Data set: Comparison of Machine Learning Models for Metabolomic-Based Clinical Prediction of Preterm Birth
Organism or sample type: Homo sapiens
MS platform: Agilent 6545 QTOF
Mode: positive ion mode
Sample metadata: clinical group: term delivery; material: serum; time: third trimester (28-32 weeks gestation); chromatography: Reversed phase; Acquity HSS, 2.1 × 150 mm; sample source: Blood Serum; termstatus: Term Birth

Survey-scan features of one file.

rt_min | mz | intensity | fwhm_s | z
5.04 | 125.541 | 8.7e2 | 4 | -
5.04 | 171.101 | 8.5e2 | 8 | -
5.04 | 167.038 | 5.9e2 | 8 | -
5.05 | 872.012 | 1.5e3 | 13 | 2
5.05 | 361.182 | 1.1e3 | 8 | -
5.05 | 215.127 | 7.5e2 | 6 | -
5.05 | 873.516 | 5.6e2 | 16 | -
5.06 | 928.048 | 1.4e3 | 13 | 1
5.06 | 114.092 | 8.7e2 | 3 | -
5.06 | 257.099 | 5.4e2 | 3 | -
5.06 | 247.093 | 2.6e3 | 3 | 1
5.06 | 983.582 | 1.4e3 | 13 | -
5.07 | 816.480 | 1.8e3 | 14 | 2
5.07 | 802.478 | 5.0e2 | 27 | -
5.07 | 219.099 | 2.2e3 | 3 | 1
5.07 | 199.094 | 2.1e3 | 3 | -
5.07 | 928.549 | 9.5e2 | 14 | -
5.07 | 534.346 | 5.2e2 | 3 | -
5.08 | 823.987 | 6.4e2 | 14 | -
5.08 | 244.107 | 6.1e2 | 3 | -
5.08 | 241.104 | 3.3e3 | 3 | -
5.08 | 983.080 | 1.1e3 | 13 | 1
5.08 | 858.504 | 4.7e2 | 22 | -
5.09 | 177.089 | 2.4e3 | 4 | -
5.09 | 927.548 | 1.4e3 | 15 | -
5.09 | 767.952 | 5.9e2 | 18 | -
5.09 | 317.156 | 5.0e2 | 5 | -
5.10 | 509.291 | 1.0e3 | 6 | -
5.10 | 226.968 | 6.4e2 | 6 | -
5.11 | 199.131 | 7.4e2 | 4 | -
5.11 | 879.019 | 5.4e2 | 16 | -
5.11 | 935.055 | 4.9e2 | 19 | 2
5.11 | 145.571 | 4.8e2 | 8 | -
5.11 | 145.070 | 3.4e3 | 5 | -
5.11 | 189.088 | 2.2e3 | 3 | -
5.11 | 384.203 | 1.5e3 | 3 | 2
5.11 | 129.110 | 1.4e3 | 6 | -
5.11 | 124.557 | 7.7e2 | 7 | -
5.11 | 352.127 | 5.9e2 | 5 | -
5.12 | 104.044 | 5.6e2 | 6 | -
5.12 | 239.089 | 3.1e3 | 4 | 1
5.12 | 267.994 | 1.7e3 | 7 | -
5.12 | 823.485 | 5.9e2 | 16 | -
5.13 | 287.146 | 1.2e3 | 21 | -
5.13 | 125.096 | 8.6e2 | 4 | -
5.14 | 879.521 | 7.0e2 | 13 | -
5.14 | 483.292 | 7.5e2 | 4 | -
5.15 | 934.552 | 6.0e2 | 19 | -
5.15 | 663.266 | 5.0e2 | 3 | -
5.15 | 300.216 | 9.2e2 | 3 | -
5.15 | 594.360 | 6.1e2 | 4 | -
5.16 | 109.101 | 2.7e3 | 4 | -
5.16 | 674.255 | 4.8e2 | 3 | -
5.17 | 251.088 | 2.9e3 | 3 | 1
5.17 | 157.134 | 8.2e2 | 3 | -
5.17 | 266.003 | 6.2e2 | 3 | -
5.18 | 269.099 | 2.6e3 | 3 | -
5.18 | 969.569 | 4.7e2 | 25 | -
5.18 | 583.328 | 1.9e3 | 3 | 1
5.18 | 256.164 | 6.1e2 | 3 | -
5.19 | 922.544 | 5.3e2 | 6 | -
5.19 | 249.109 | 2.1e3 | 8 | 1
5.19 | 164.104 | 1.8e3 | 3 | -
5.19 | 150.091 | 1.0e3 | 4 | -
5.19 | 203.094 | 7.6e2 | 3 | -
5.19 | 225.075 | 5.1e2 | 3 | -
5.20 | 406.215 | 1.3e3 | 3 | 2
5.20 | 240.121 | 1.1e3 | 4 | -
5.20 | 131.085 | 8.0e2 | 3 | -
5.20 | 405.208 | 1.2e3 | 8 | -
5.20 | 553.318 | 7.1e2 | 5 | -
5.20 | 990.587 | 6.0e2 | 14 | -
5.21 | 267.156 | 6.2e2 | 3 | -
5.21 | 345.186 | 5.1e2 | 5 | -
5.22 | 135.044 | 9.1e2 | 4 | -
5.22 | 317.192 | 2.5e3 | 9 | 1
5.22 | 263.125 | 1.1e3 | 3 | -
5.22 | 222.149 | 8.2e2 | 3 | -
5.22 | 167.106 | 6.6e2 | 9 | -
5.22 | 107.513 | 5.9e2 | 4 | -
5.24 | 194.117 | 1.1e3 | 4 | -
5.24 | 959.567 | 4.7e2 | 13 | -
5.24 | 436.258 | 1.1e3 | 7 | -
5.24 | 211.131 | 4.7e2 | 26 | -
5.25 | 207.159 | 1.3e3 | 11 | -
5.25 | 742.748 | 6.8e2 | 4 | 2
5.25 | 728.749 | 1.6e3 | 4 | 2
5.25 | 739.739 | 8.3e2 | 5 | 2
5.25 | 491.490 | 8.2e2 | 4 | 3
5.25 | 312.144 | 5.9e2 | 4 | -
5.25 | 135.081 | 5.8e2 | 7 | -
5.25 | 217.107 | 4.9e2 | 4 | -
5.25 | 725.242 | 4.7e2 | 3 | -
5.26 | 316.172 | 1.7e3 | 6 | -
5.26 | 725.743 | 8.2e2 | 4 | 2
5.27 | 283.114 | 3.3e3 | 4 | -
5.27 | 731.757 | 1.7e3 | 4 | 2
5.27 | 243.120 | 1.3e3 | 7 | -
5.27 | 299.182 | 1.1e3 | 7 | -
5.27 | 428.229 | 1.0e3 | 3 | -
